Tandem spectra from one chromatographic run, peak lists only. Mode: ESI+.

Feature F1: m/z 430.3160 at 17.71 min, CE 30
50.105|208  52.631|206  54.785|216  63.351|235  84.611|206  88.112|999
91.983|240  102.244|218

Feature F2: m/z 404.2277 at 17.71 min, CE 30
66.051|191  68.906|212  88.112|999  168.136|187

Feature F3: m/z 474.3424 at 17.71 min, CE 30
59.060|366  69.282|176  81.724|182  88.112|999  102.128|329  135.508|194
263.518|186

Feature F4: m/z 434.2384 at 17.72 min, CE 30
59.060|433  74.096|369  88.112|999  167.055|213

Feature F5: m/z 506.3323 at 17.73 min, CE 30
74.979|288  87.878|314  88.112|999  212.078|313  429.176|275

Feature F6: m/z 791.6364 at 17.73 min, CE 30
126.873|278  184.074|999  481.447|287  491.756|282  649.619|340  650.610|733

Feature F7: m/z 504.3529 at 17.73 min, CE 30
56.617|151  59.060|351  77.616|140  88.112|999  98.686|178  102.128|225
191.407|152  217.396|161  230.458|178  343.631|182

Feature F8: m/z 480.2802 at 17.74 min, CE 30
88.112|999  89.115|238  234.257|185  295.931|179

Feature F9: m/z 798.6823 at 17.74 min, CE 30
88.112|914  184.073|476  192.107|377  250.253|999

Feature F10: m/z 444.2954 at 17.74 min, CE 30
59.060|321  88.112|999  102.128|721  128.164|300  270.214|286  384.983|331
417.503|332

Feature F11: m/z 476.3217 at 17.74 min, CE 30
52.997|311  88.112|999  102.127|752  107.049|369  185.014|367  366.067|328
426.387|378

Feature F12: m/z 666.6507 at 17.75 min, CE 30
97.485|900  102.660|916  108.795|917  154.741|791  162.879|854  267.870|999
293.672|848  641.680|841

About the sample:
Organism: Caenorhabditis elegans
MS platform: Thermo Orbitrap ID-X Tribrid
Sample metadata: genotype: osm-8(dr170) mutant; time: day 1 adult; medium: NGM plates with OP50, 51 mM NaCl; method: positive mode lipidomics, C18; material: whole worms (day 1 adults); sample source: C.Elegans tissue
Study: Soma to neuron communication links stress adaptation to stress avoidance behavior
